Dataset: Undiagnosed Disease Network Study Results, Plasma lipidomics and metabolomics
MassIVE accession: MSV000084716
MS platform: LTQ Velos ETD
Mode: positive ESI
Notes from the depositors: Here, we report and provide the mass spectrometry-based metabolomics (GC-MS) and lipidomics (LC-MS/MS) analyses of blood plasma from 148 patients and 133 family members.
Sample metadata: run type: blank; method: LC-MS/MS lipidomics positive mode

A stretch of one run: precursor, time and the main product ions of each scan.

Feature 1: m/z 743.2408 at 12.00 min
309.126, 0.18
311.261, 0.24
425.332, 0.22
499.432, 0.19
555.364, 0.17
569.386, 0.16
613.398, 0.49
683.183, 0.75
685.261, 0.36
699.070, 0.16
707.452, 0.32
724.651, 0.32
725.528, 1.00
726.452, 0.38

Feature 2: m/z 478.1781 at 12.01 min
113.134, 0.10
157.142, 0.08
348.283, 0.09
371.084, 1.00
418.325, 0.24
419.460, 0.15
420.399, 0.09
431.461, 0.08
442.355, 0.09
443.287, 0.34
459.547, 0.37
460.381, 0.70
461.357, 0.82
469.697, 0.07

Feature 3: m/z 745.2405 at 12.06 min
311.237, 0.08
439.137, 0.11
441.240, 0.09
485.272, 0.10
513.233, 0.08
515.429, 0.10
555.411, 0.09
615.327, 0.32
685.379, 0.21
687.613, 0.15
710.488, 0.15
727.478, 1.00
728.539, 0.39
733.664, 0.19

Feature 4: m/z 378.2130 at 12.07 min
97.134, 0.25
99.035, 0.43
101.067, 0.17
111.048, 0.28
113.059, 0.32
115.028, 0.42
141.105, 0.22
157.117, 0.48
248.179, 0.27
318.118, 0.32
343.124, 0.24
359.393, 0.17
360.267, 0.84
361.262, 1.00

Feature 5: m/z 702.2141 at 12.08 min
114.136, 0.06
133.087, 0.06
149.045, 0.13
203.021, 0.06
223.064, 0.23
281.051, 0.22
285.011, 0.08
299.061, 0.22
341.019, 0.24
355.071, 1.00
359.030, 0.21
371.102, 0.15
426.156, 0.06
429.090, 0.23

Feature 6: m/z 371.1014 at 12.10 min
111.080, 0.03
129.032, 0.16
147.025, 0.13
241.144, 0.14
259.170, 0.47
353.248, 0.07
355.053, 1.00

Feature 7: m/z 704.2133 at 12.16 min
299.181, 0.13
371.202, 0.14
373.179, 0.27
445.129, 0.30
446.174, 0.21
447.192, 0.60
644.457, 0.13
653.182, 0.19
668.047, 0.13
669.320, 1.00
686.381, 0.72
687.537, 0.51
695.014, 0.22
695.873, 0.18

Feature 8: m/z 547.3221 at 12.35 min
417.316, 0.23
447.343, 0.09
459.377, 0.16
471.260, 0.08
473.280, 0.08
487.253, 0.29
489.343, 0.17
503.322, 0.09
511.324, 0.13
512.264, 0.11
528.740, 0.19
529.483, 1.00
530.347, 0.54
538.933, 0.09

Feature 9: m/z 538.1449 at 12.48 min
245.891, 0.03
263.902, 0.06
283.048, 0.04
304.904, 0.29
322.915, 0.29
360.839, 0.35
361.844, 0.05
419.853, 1.00
420.852, 0.06
435.849, 0.13
436.857, 0.09
453.856, 0.08
478.866, 0.91
479.870, 0.11

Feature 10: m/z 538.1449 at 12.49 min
351.290, 0.11
408.145, 0.13
419.792, 0.59
421.143, 0.15
449.255, 0.14
477.257, 0.19
478.105, 0.46
479.013, 0.65
480.153, 0.32
503.278, 0.17
505.061, 0.19
519.414, 0.34
520.523, 0.79
521.287, 1.00

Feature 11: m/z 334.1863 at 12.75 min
97.075, 0.29
99.121, 0.18
109.094, 0.10
113.122, 0.19
115.113, 0.09
123.135, 0.11
157.093, 0.17
167.119, 0.11
169.172, 0.17
171.206, 0.22
215.212, 0.19
299.188, 0.21
316.229, 0.74
317.154, 1.00

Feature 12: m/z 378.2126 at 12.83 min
99.003, 0.64
111.118, 0.12
113.091, 0.23
115.057, 0.50
123.136, 0.22
141.062, 0.25
142.150, 0.17
157.111, 0.37
248.074, 0.18
318.250, 0.24
343.302, 0.33
359.440, 0.29
360.289, 1.00
361.239, 0.99

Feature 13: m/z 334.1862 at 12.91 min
97.026, 0.34
99.040, 0.17
100.998, 0.25
113.139, 0.22
115.142, 0.17
149.148, 0.10
156.987, 0.22
167.064, 0.11
169.008, 0.23
170.962, 0.25
215.042, 0.20
299.177, 0.18
316.201, 0.48
317.211, 1.00

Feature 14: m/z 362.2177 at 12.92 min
97.045, 0.15
99.063, 0.11
101.009, 0.10
111.115, 0.06
113.043, 0.11
115.155, 0.08
132.129, 0.09
157.071, 0.14
243.192, 0.07
285.190, 0.06
302.178, 0.08
327.134, 0.15
344.168, 0.33
345.159, 1.00

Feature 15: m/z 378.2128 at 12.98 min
97.055, 0.30
111.129, 0.14
113.089, 0.32
123.062, 0.18
141.093, 0.27
157.105, 0.47
179.058, 0.13
248.141, 0.31
318.119, 0.42
342.257, 0.13
343.200, 0.19
359.352, 0.21
360.373, 1.00
361.260, 0.96

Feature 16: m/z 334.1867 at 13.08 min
97.063, 0.24
99.010, 0.21
101.141, 0.21
113.080, 0.21
115.058, 0.15
123.085, 0.15
149.077, 0.11
157.021, 0.22
169.157, 0.18
171.096, 0.21
215.190, 0.21
299.198, 0.18
316.199, 0.51
317.111, 1.00

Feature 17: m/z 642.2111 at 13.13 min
133.085, 0.10
223.064, 0.12
237.080, 0.36
256.782, 0.06
273.713, 0.07
281.051, 0.16
285.009, 0.19
299.060, 0.13
341.018, 0.14
355.071, 1.00
359.030, 0.08
398.750, 0.06
431.527, 0.06
613.837, 0.06

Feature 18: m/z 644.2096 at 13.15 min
223.113, 0.10
225.137, 0.06
355.143, 0.04
357.174, 0.11
371.194, 0.16
372.187, 0.10
373.093, 0.21
445.269, 0.04
446.228, 0.04
447.263, 0.13
595.181, 1.00
609.352, 0.14
626.697, 0.08
627.536, 0.31

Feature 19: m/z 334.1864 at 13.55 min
97.046, 0.31
101.129, 0.23
113.142, 0.15
115.129, 0.16
149.196, 0.20
157.200, 0.24
167.144, 0.16
169.111, 0.28
171.159, 0.30
215.153, 0.21
274.283, 0.22
299.237, 0.13
316.210, 0.73
317.167, 1.00

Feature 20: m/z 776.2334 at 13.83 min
149.045, 0.08
221.085, 0.04
223.064, 0.19
225.043, 0.05
281.052, 0.22
285.010, 0.13
297.084, 0.05
299.062, 0.18
341.019, 0.23
355.071, 1.00
359.029, 0.22
371.101, 0.14
415.036, 0.06
429.089, 0.19

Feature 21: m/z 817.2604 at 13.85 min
385.270, 0.18
413.278, 0.16
425.283, 0.24
440.995, 0.17
485.419, 0.14
529.299, 0.15
573.338, 0.17
629.395, 0.19
687.570, 0.39
729.242, 0.34
757.443, 0.63
799.022, 0.46
799.852, 1.00
800.784, 0.45

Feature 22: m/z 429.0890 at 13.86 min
340.984, 1.00
359.004, 0.19
411.298, 0.02

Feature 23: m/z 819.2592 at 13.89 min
491.586, 0.11
517.354, 0.11
519.599, 0.12
573.560, 0.11
603.567, 0.14
656.874, 0.12
689.631, 0.17
745.387, 0.12
759.518, 0.33
761.243, 0.18
789.467, 0.13
800.783, 0.11
801.784, 1.00
802.764, 0.12

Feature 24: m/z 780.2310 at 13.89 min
299.202, 0.07
357.133, 0.06
372.089, 0.07
373.176, 0.10
431.179, 0.07
433.255, 0.06
447.248, 0.11
448.225, 0.07
505.190, 0.11
506.206, 0.09
507.184, 0.14
743.427, 0.07
744.649, 0.31
745.329, 1.00

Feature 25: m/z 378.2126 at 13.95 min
97.077, 0.27
99.067, 0.45
101.098, 0.14
111.097, 0.16
113.117, 0.31
115.048, 0.29
123.128, 0.17
141.101, 0.15
157.113, 0.29
248.039, 0.25
318.124, 0.21
359.378, 0.18
360.302, 1.00
361.229, 0.65

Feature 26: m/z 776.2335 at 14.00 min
133.087, 0.09
149.044, 0.08
223.064, 0.19
266.999, 0.06
281.051, 0.17
285.011, 0.16
299.063, 0.21
315.229, 0.05
341.017, 0.23
355.071, 1.00
359.029, 0.20
371.100, 0.15
429.090, 0.17
490.134, 0.05

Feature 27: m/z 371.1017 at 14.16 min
111.044, 0.04
123.042, 0.03
129.055, 0.04
133.086, 0.06
149.045, 0.05
209.078, 0.03
255.121, 0.04
267.000, 0.46
268.978, 0.03
281.051, 0.08
283.117, 0.04
285.010, 1.00
299.063, 0.07
355.071, 0.76

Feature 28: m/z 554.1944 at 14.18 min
221.066, 0.05
223.089, 0.04
311.334, 0.04
371.071, 0.40
372.038, 0.28
373.070, 1.00
445.126, 0.07
446.388, 0.19
447.128, 0.64
496.341, 0.08
519.509, 0.05
535.340, 0.05
536.347, 0.19
537.391, 0.80

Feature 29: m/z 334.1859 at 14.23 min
97.107, 0.28
101.049, 0.28
109.124, 0.15
113.062, 0.21
149.112, 0.16
157.126, 0.26
167.051, 0.14
169.170, 0.25
171.184, 0.26
215.116, 0.21
274.280, 0.12
299.134, 0.16
316.236, 0.53
317.184, 1.00

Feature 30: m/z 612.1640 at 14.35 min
123.044, 0.04
149.045, 0.05
207.033, 0.08
221.087, 0.05
223.064, 0.62
225.044, 0.15
255.228, 0.04
266.997, 0.04
281.052, 0.58
283.262, 0.08
285.009, 0.08
297.082, 0.05
299.062, 0.52
355.070, 1.00

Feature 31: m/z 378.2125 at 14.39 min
99.005, 0.31
101.041, 0.16
113.102, 0.21
115.129, 0.33
123.127, 0.20
141.160, 0.22
157.038, 0.35
159.155, 0.09
248.162, 0.32
318.237, 0.22
343.290, 0.17
359.442, 0.23
360.273, 1.00
361.199, 0.80

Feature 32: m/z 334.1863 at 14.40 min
109.112, 0.18
111.129, 0.11
113.015, 0.23
115.126, 0.17
130.983, 0.10
157.103, 0.18
169.215, 0.18
171.201, 0.21
204.212, 0.10
215.276, 0.30
274.237, 0.26
299.309, 0.14
316.251, 0.73
317.118, 1.00

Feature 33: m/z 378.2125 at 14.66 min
97.071, 0.36
99.084, 0.56
111.123, 0.27
113.080, 0.28
115.140, 0.40
123.151, 0.22
141.108, 0.27
157.070, 0.37
248.156, 0.25
318.169, 0.30
343.250, 0.26
359.428, 0.23
360.282, 0.87
361.236, 1.00

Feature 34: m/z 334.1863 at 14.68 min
97.106, 0.23
109.148, 0.15
113.126, 0.14
115.041, 0.13
123.080, 0.11
157.073, 0.15
167.153, 0.17
169.134, 0.21
171.164, 0.18
215.106, 0.28
274.236, 0.20
299.147, 0.12
316.227, 0.69
317.110, 1.00

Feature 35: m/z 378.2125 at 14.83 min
97.100, 0.35
99.013, 0.56
101.091, 0.27
111.083, 0.22
113.063, 0.41
115.113, 0.35
123.095, 0.27
140.993, 0.22
157.128, 0.39
248.240, 0.30
318.088, 0.27
343.115, 0.28
360.292, 1.00
361.173, 1.00

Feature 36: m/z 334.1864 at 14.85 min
97.124, 0.36
99.118, 0.22
101.052, 0.21
113.126, 0.20
115.045, 0.21
149.183, 0.17
157.192, 0.21
167.144, 0.15
169.171, 0.18
171.168, 0.37
215.188, 0.25
299.224, 0.24
316.282, 0.84
317.182, 1.00

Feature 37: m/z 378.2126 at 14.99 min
98.988, 0.46
101.087, 0.30
111.076, 0.19
113.056, 0.24
123.158, 0.19
141.146, 0.16
157.088, 0.29
171.128, 0.14
248.209, 0.28
318.165, 0.27
343.236, 0.15
359.271, 0.13
360.261, 1.00
361.224, 0.91

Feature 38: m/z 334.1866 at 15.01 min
99.082, 0.31
101.044, 0.41
109.140, 0.25
113.087, 0.20
115.096, 0.27
157.038, 0.38
167.100, 0.27
169.152, 0.24
171.066, 0.28
215.077, 0.44
274.291, 0.19
299.181, 0.29
316.264, 0.86
317.115, 1.00

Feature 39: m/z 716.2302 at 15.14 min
133.086, 0.07
149.045, 0.06
223.064, 0.11
225.044, 0.05
237.080, 0.49
281.052, 0.17
285.010, 0.10
297.084, 0.05
299.062, 0.15
341.018, 0.32
355.071, 1.00
359.029, 0.26
371.102, 0.13
429.089, 0.32

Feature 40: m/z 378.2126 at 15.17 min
99.033, 0.69
101.136, 0.28
113.141, 0.32
115.114, 0.33
123.160, 0.29
141.169, 0.18
155.158, 0.19
157.115, 0.48
248.192, 0.40
318.186, 0.41
343.273, 0.23
359.417, 0.38
360.304, 1.00
361.236, 0.96

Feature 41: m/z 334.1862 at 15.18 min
97.084, 0.40
99.038, 0.18
101.140, 0.24
109.123, 0.15
113.050, 0.21
115.143, 0.16
149.162, 0.18
157.023, 0.26
169.111, 0.26
171.137, 0.25
215.209, 0.25
299.099, 0.24
316.327, 0.74
317.181, 1.00

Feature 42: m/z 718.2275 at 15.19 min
355.079, 0.07
357.100, 0.07
371.144, 0.10
373.142, 0.13
429.112, 0.19
430.154, 0.14
431.149, 0.37
445.172, 0.12
446.201, 0.10
447.188, 0.27
653.131, 0.11
668.502, 0.25
669.273, 1.00
683.242, 0.49

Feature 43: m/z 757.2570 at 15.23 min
325.227, 0.22
497.420, 0.20
513.384, 0.21
527.192, 0.20
569.443, 0.25
627.445, 0.70
669.522, 0.29
697.538, 0.54
698.744, 0.23
699.400, 0.23
721.455, 0.25
722.550, 0.20
738.746, 0.49
739.681, 1.00

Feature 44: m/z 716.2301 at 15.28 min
133.086, 0.05
149.045, 0.07
223.064, 0.13
225.043, 0.04
237.080, 0.50
281.052, 0.17
285.010, 0.12
297.083, 0.06
299.062, 0.14
341.019, 0.35
355.071, 1.00
359.029, 0.30
371.102, 0.13
429.089, 0.32

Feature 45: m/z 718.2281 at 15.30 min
357.140, 0.09
371.130, 0.08
373.189, 0.13
429.126, 0.19
430.160, 0.09
431.124, 0.41
445.221, 0.10
446.267, 0.08
447.111, 0.27
668.495, 0.26
669.237, 1.00
683.210, 0.59
700.736, 0.18
701.689, 0.15

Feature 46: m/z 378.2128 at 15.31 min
97.092, 0.29
99.102, 0.43
111.075, 0.23
113.088, 0.28
115.139, 0.40
123.108, 0.17
141.176, 0.28
157.115, 0.29
248.214, 0.31
318.159, 0.23
343.232, 0.24
359.253, 0.18
360.301, 0.89
361.210, 1.00

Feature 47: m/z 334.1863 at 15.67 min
101.125, 0.26
109.113, 0.20
111.137, 0.19
113.153, 0.17
115.117, 0.25
149.059, 0.20
157.143, 0.22
167.121, 0.17
169.134, 0.21
171.220, 0.25
215.190, 0.20
299.179, 0.25
316.327, 0.81
317.203, 1.00

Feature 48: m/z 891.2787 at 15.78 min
309.261, 0.24
417.224, 0.32
477.221, 0.22
531.402, 0.26
717.312, 0.23
760.506, 0.48
761.431, 0.27
803.604, 0.22
831.364, 0.27
833.568, 0.23
855.638, 0.42
856.568, 0.24
872.576, 0.68
873.626, 1.00

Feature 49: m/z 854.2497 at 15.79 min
99.017, 0.53
187.118, 0.47
263.220, 0.40
283.037, 0.43
302.810, 0.47
329.054, 0.48
356.070, 1.00
357.067, 0.82
359.841, 0.41
386.376, 0.43
481.815, 0.46
649.567, 0.53
694.568, 0.50
838.351, 0.47

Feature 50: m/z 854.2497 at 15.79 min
355.126, 0.06
356.145, 0.07
357.069, 0.14
358.062, 0.05
373.236, 0.06
431.155, 0.06
447.122, 0.07
448.124, 0.04
505.224, 0.07
507.222, 0.03
580.280, 0.03
581.253, 0.04
817.816, 0.09
819.138, 1.00

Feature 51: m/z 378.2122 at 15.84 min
97.053, 0.25
99.083, 0.46
101.081, 0.21
111.048, 0.21
114.984, 0.27
123.114, 0.21
141.051, 0.16
157.121, 0.38
248.238, 0.21
318.090, 0.29
343.237, 0.15
359.314, 0.16
360.278, 1.00
361.151, 0.80

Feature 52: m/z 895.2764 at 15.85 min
425.161, 0.34
503.442, 0.47
563.349, 0.50
579.240, 0.40
765.668, 1.00
794.750, 0.33
810.021, 0.62
835.195, 0.78
837.480, 0.40
851.232, 0.39
858.431, 0.43
877.506, 0.91
878.268, 0.52
883.192, 0.49

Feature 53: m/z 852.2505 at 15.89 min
355.036, 0.16
356.148, 0.09
357.126, 0.11
373.165, 0.07
429.247, 0.05
431.126, 0.05
445.081, 0.08
446.141, 0.06
447.166, 0.06
503.220, 0.05
505.165, 0.08
579.224, 0.07
816.126, 0.11
817.303, 1.00

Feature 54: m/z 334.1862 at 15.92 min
99.116, 0.14
109.128, 0.17
113.020, 0.16
115.143, 0.14
149.127, 0.16
157.091, 0.23
169.184, 0.21
171.193, 0.23
215.157, 0.24
274.184, 0.13
299.302, 0.22
306.280, 0.11
316.319, 0.42
317.245, 1.00

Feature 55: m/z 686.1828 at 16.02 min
223.064, 0.41
225.044, 0.08
267.000, 0.04
281.052, 0.28
285.010, 0.09
297.083, 0.08
299.062, 0.23
341.019, 0.07
355.071, 1.00
359.029, 0.06
371.102, 0.11
429.089, 0.19

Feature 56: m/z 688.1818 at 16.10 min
223.064, 0.57
224.065, 0.12
225.059, 0.19
281.051, 0.36
282.052, 0.10
283.049, 0.16
285.010, 0.11
299.061, 0.25
300.062, 0.13
301.060, 0.22
355.071, 0.89
356.071, 0.49
357.069, 1.00
431.088, 0.23

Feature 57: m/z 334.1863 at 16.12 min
101.041, 0.28
113.151, 0.23
115.007, 0.21
123.105, 0.26
157.154, 0.31
167.103, 0.19
169.157, 0.25
171.174, 0.22
215.208, 0.18
274.172, 0.28
298.253, 0.16
299.209, 0.28
316.226, 0.76
317.136, 1.00

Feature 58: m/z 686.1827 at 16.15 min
207.032, 0.02
223.064, 0.48
225.043, 0.08
266.999, 0.03
281.051, 0.34
285.010, 0.08
297.083, 0.10
299.062, 0.28
341.018, 0.06
355.071, 1.00
359.029, 0.05
371.102, 0.11
429.089, 0.21

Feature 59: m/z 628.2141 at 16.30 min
149.045, 0.13
223.064, 0.42
281.051, 0.22
283.048, 0.16
285.010, 0.25
287.006, 0.17
299.061, 0.14
300.064, 0.12
301.060, 0.20
343.018, 0.16
355.071, 0.66
356.070, 0.43
357.068, 1.00
361.028, 0.21

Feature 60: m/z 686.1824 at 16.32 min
123.041, 0.15
126.905, 0.11
133.086, 0.26
223.065, 0.42
225.158, 0.10
281.052, 0.37
285.010, 0.14
299.063, 0.37
355.071, 1.00
357.080, 0.10
359.028, 0.13
425.470, 0.10
429.089, 0.22
644.716, 0.11

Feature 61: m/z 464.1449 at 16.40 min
149.045, 0.24
151.040, 0.09
181.919, 0.06
309.281, 0.06
326.358, 0.06
326.991, 0.08
341.020, 0.15
342.018, 0.14
343.015, 1.00
359.027, 0.14
360.032, 0.15
361.028, 0.86
431.088, 0.36

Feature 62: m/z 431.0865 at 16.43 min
311.342, 0.07
341.081, 0.21
342.084, 0.30
343.048, 1.00
359.040, 0.04
360.097, 0.05
361.039, 0.17

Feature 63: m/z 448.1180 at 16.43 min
149.045, 0.41
150.044, 0.14
151.043, 0.13
218.894, 0.07
225.042, 0.09
294.986, 0.06
342.019, 0.27
343.017, 0.40
344.016, 1.00
360.031, 0.18
361.027, 0.41
362.027, 0.92
367.388, 0.06
432.090, 0.16

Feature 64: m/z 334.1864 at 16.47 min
97.114, 0.19
99.090, 0.20
101.019, 0.43
110.951, 0.17
113.086, 0.17
115.063, 0.26
149.095, 0.26
157.046, 0.17
171.150, 0.32
215.204, 0.21
274.082, 0.23
299.150, 0.21
316.157, 0.64
317.152, 1.00

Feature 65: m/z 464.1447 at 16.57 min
429.303, 0.02
445.399, 0.05
447.034, 1.00
447.908, 0.02

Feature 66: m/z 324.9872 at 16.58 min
123.042, 0.01
181.085, 0.01
193.084, 0.01
209.079, 0.01
237.110, 0.01
309.964, 0.01
324.987, 1.00

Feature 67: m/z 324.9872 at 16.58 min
123.026, 0.12
137.109, 0.08
179.071, 0.06
193.116, 0.09
195.090, 0.07
209.080, 0.10
225.086, 0.08
237.138, 0.17
265.109, 0.22
267.129, 0.15
279.279, 0.16
289.200, 0.10
306.314, 0.21
307.201, 1.00

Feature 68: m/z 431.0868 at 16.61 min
311.356, 1.00
312.379, 0.32
321.005, 0.04
341.074, 0.16
342.055, 0.21
343.060, 0.91
359.153, 0.03
360.258, 0.03
361.000, 0.14
371.264, 0.06
396.227, 0.04
412.426, 0.05
413.324, 0.20
414.325, 0.07

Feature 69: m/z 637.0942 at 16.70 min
147.066, 0.17
149.045, 0.81
167.056, 0.12
221.085, 0.35
239.095, 0.13
281.052, 0.16
299.062, 0.12
326.966, 0.07
344.977, 0.13
415.037, 0.17
460.952, 1.00
475.005, 0.14
478.962, 0.05
581.243, 0.12

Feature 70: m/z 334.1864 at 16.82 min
99.101, 0.13
109.139, 0.13
113.091, 0.15
123.135, 0.14
127.121, 0.10
149.168, 0.11
157.151, 0.19
167.175, 0.15
187.114, 0.12
215.137, 0.33
274.266, 0.12
299.249, 0.31
316.364, 0.68
317.218, 1.00

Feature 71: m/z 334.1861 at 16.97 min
97.104, 0.27
113.055, 0.23
115.069, 0.27
141.111, 0.11
149.130, 0.13
153.132, 0.08
157.112, 0.25
167.182, 0.09
169.122, 0.35
271.123, 0.08
299.198, 0.26
316.316, 0.71
317.175, 1.00
325.707, 0.08

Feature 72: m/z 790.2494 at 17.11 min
133.085, 0.10
149.045, 0.08
184.075, 0.08
223.065, 0.13
237.080, 0.55
281.052, 0.28
285.010, 0.18
299.062, 0.24
341.018, 0.31
355.071, 1.00
359.028, 0.32
371.102, 0.13
415.038, 0.14
429.089, 0.28

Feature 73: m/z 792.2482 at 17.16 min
237.080, 0.59
238.080, 0.24
239.076, 0.24
281.052, 0.32
285.010, 0.19
299.062, 0.19
341.018, 0.24
355.071, 1.00
356.072, 0.55
357.069, 0.82
359.029, 0.32
361.025, 0.17
429.086, 0.20
431.089, 0.30

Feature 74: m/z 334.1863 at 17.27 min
97.125, 0.29
99.111, 0.20
113.010, 0.23
115.060, 0.20
123.096, 0.15
149.099, 0.16
157.150, 0.14
167.140, 0.11
169.087, 0.27
171.117, 0.27
215.110, 0.24
299.234, 0.20
316.183, 0.68
317.187, 1.00

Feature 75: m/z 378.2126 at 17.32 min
97.073, 0.30
99.068, 0.49
101.131, 0.26
111.092, 0.26
113.103, 0.32
115.045, 0.30
123.138, 0.18
141.094, 0.21
157.175, 0.45
248.163, 0.33
318.294, 0.34
359.435, 0.30
360.249, 0.71
361.259, 1.00

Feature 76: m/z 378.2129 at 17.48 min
97.121, 0.33
99.080, 0.44
101.077, 0.14
113.030, 0.19
115.134, 0.23
123.161, 0.20
141.159, 0.15
157.173, 0.34
248.219, 0.19
318.167, 0.30
343.143, 0.14
359.409, 0.13
360.268, 1.00
361.204, 0.95

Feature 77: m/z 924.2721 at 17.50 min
149.045, 0.10
221.084, 0.04
223.064, 0.10
225.043, 0.07
266.999, 0.06
281.051, 0.18
285.010, 0.18
299.062, 0.16
341.018, 0.25
355.070, 1.00
359.029, 0.26
371.101, 0.11
415.036, 0.05
429.089, 0.21

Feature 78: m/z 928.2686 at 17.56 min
355.233, 0.08
356.089, 0.06
357.157, 0.12
372.218, 0.04
373.173, 0.06
429.171, 0.06
430.167, 0.08
431.107, 0.19
432.143, 0.10
433.203, 0.05
447.168, 0.06
505.243, 0.04
891.789, 0.09
893.255, 1.00

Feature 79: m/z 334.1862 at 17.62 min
97.087, 0.28
99.101, 0.13
101.017, 0.29
109.034, 0.15
111.136, 0.13
113.116, 0.21
115.153, 0.13
149.105, 0.18
169.119, 0.26
171.122, 0.21
215.129, 0.17
299.231, 0.22
316.282, 0.89
317.158, 1.00

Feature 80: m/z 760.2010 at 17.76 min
149.045, 0.04
184.074, 0.27
223.064, 0.38
225.043, 0.07
267.000, 0.04
281.051, 0.30
285.009, 0.12
297.083, 0.06
299.062, 0.25
341.019, 0.14
355.070, 1.00
359.029, 0.12
371.101, 0.13
429.089, 0.20

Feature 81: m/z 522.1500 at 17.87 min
147.066, 0.11
149.045, 0.53
167.056, 0.08
221.085, 0.13
239.096, 0.05
281.052, 1.00
299.062, 0.86
326.967, 0.11
341.019, 0.13
344.977, 0.17
359.030, 0.11
415.038, 0.47
503.109, 0.02

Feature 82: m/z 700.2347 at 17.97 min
123.041, 0.05
133.086, 0.10
149.045, 0.09
207.030, 0.04
223.065, 0.17
225.044, 0.11
266.999, 0.14
281.052, 0.28
285.010, 0.38
299.062, 0.20
311.291, 0.04
312.303, 0.04
355.071, 1.00
659.964, 0.04

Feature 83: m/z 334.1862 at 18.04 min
99.076, 0.18
113.082, 0.19
115.133, 0.19
141.111, 0.09
157.139, 0.18
167.158, 0.13
169.140, 0.23
171.163, 0.24
199.169, 0.09
215.202, 0.36
274.245, 0.12
299.304, 0.20
316.284, 0.78
317.264, 1.00

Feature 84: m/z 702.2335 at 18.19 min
223.065, 0.29
281.052, 0.24
283.049, 0.13
299.060, 0.15
341.018, 0.19
343.016, 0.17
355.071, 0.98
356.071, 0.49
357.069, 1.00
359.030, 0.19
361.026, 0.14
371.103, 0.16
373.101, 0.14
431.089, 0.17

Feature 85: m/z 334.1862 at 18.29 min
97.092, 0.27
99.082, 0.16
111.126, 0.13
113.143, 0.12
115.152, 0.20
149.057, 0.22
157.136, 0.14
167.125, 0.16
169.204, 0.17
171.112, 0.12
215.176, 0.27
299.288, 0.23
316.249, 1.00
317.168, 0.96

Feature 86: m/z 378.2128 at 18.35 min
97.074, 0.20
99.070, 0.37
101.085, 0.23
111.134, 0.31
113.151, 0.25
115.130, 0.35
123.078, 0.24
141.093, 0.17
157.057, 0.34
248.210, 0.25
318.160, 0.26
343.180, 0.35
360.274, 1.00
361.220, 0.85

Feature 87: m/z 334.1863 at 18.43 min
101.131, 0.17
109.140, 0.19
111.110, 0.13
113.109, 0.16
115.118, 0.17
157.132, 0.28
169.119, 0.26
171.135, 0.23
215.184, 0.20
274.280, 0.16
298.333, 0.15
299.243, 0.29
316.319, 0.78
317.231, 1.00

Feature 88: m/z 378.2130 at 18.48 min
97.060, 0.29
99.099, 0.59
101.042, 0.20
113.054, 0.24
115.081, 0.48
123.112, 0.25
141.099, 0.22
157.110, 0.50
248.223, 0.22
318.370, 0.36
343.286, 0.30
359.733, 0.43
360.400, 1.00
361.220, 1.00

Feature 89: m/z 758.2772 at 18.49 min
123.042, 0.02
147.066, 0.02
149.045, 0.09
184.074, 1.00
221.083, 0.07
225.046, 0.03
281.051, 0.12
283.263, 0.03
299.062, 0.11
341.019, 0.09
344.977, 0.03
355.071, 0.07
359.028, 0.07
415.037, 0.07

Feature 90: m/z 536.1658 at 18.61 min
147.066, 0.11
149.045, 0.53
167.056, 0.08
221.085, 0.15
223.064, 0.12
225.043, 0.04
239.095, 0.05
281.052, 1.00
299.062, 0.84
326.967, 0.12
341.019, 0.16
344.977, 0.20
359.029, 0.14
415.038, 0.57

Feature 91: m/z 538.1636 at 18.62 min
147.066, 0.19
149.045, 0.86
151.042, 0.21
281.051, 0.91
282.052, 0.47
283.049, 0.95
299.062, 0.73
300.062, 0.37
301.059, 0.81
343.016, 0.19
346.974, 0.25
416.038, 0.19
417.035, 1.00
419.852, 0.21
